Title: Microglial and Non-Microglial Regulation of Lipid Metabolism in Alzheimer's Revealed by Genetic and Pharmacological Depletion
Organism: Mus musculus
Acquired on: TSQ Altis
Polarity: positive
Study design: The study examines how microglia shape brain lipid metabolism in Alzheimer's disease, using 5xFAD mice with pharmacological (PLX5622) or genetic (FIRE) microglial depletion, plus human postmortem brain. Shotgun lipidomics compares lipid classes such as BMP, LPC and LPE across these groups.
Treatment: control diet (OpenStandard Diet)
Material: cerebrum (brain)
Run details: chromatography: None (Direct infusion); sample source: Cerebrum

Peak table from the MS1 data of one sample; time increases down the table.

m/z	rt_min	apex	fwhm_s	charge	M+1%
690.3	12.29	2.6e5	20	-	-
748.4	12.31	8.8e5	184	-	-
925.7	12.31	2.9e5	333	-	-
921.7	12.31	2.8e5	13	-	-
936.9	12.34	2.6e5	28	-	-
744.8	12.36	3.2e5	9	-	-
688.9	12.36	3.1e5	147	-	-
631.2	12.36	2.9e5	17	-	-
690.9	12.38	3.2e5	21	-	-
750.1	12.39	4.6e5	7	-	-
891.6	12.39	2.6e5	21	-	-
830.2	12.41	4.8e5	20	-	-
888.3	12.41	2.6e5	30	-	-
930.8	12.43	2.7e5	29	-	-
883.8	12.43	2.6e5	18	-	-
913.5	12.46	5.1e5	6	-	-
871.5	12.46	3.5e5	16	1	71
728.6	12.46	3.1e5	345	-	-
667.1	12.46	2.9e5	11	-	-
989.5	12.46	2.6e5	39	-	-
688.3	12.48	2.7e5	25	-	-
930.4	12.48	2.6e5	30	-	-
946.8	12.49	3.4e5	39	-	-
579.0	12.49	3.4e5	8	-	-
956.3	12.49	3.0e5	12	-	-
613.6	12.49	2.8e5	11	-	-
980.0	12.49	2.6e5	29	-	-
866.8	12.53	3.3e5	11	-	-
707.2	12.53	3.3e5	10	-	-
954.7	12.53	2.7e5	17	-	-
828.9	12.54	3.7e5	20	-	-
944.5	12.54	2.9e5	207	1	80
515.0	12.54	2.6e5	15	-	-
746.3	12.56	7.2e5	8	-	-
603.7	12.56	3.0e5	5	-	-
864.4	12.58	3.6e5	23	-	-
857.6	12.58	3.6e5	42	-	-
825.1	12.58	3.3e5	18	-	-
629.3	12.58	2.8e5	5	-	-
881.8	12.58	2.6e5	14	-	-
749.1	12.59	6.5e5	12	-	-
745.6	12.59	3.8e5	38	-	-
922.7	12.59	3.0e5	12	1	71
897.0	12.59	2.6e5	13	-	-
621.1	12.61	3.6e5	5	-	-
902.6	12.61	3.3e5	32	-	-
691.5	12.61	3.3e5	24	-	-
591.1	12.61	2.9e5	18	-	-
921.8	12.63	3.0e5	15	-	-
880.3	12.63	2.9e5	10	-	-
882.3	12.64	2.6e5	10	-	-
874.1	12.66	2.6e5	11	-	-
974.7	12.69	2.6e5	28	-	-
875.9	12.71	3.1e5	19	-	-
912.2	12.73	2.6e5	4	-	-
900.3	12.74	3.1e5	8	-	-
655.5	12.74	2.9e5	207	-	-
824.1	12.81	4.1e5	13	-	-
566.6	12.81	3.3e5	15	-	-
688.5	12.81	2.7e5	25	-	-
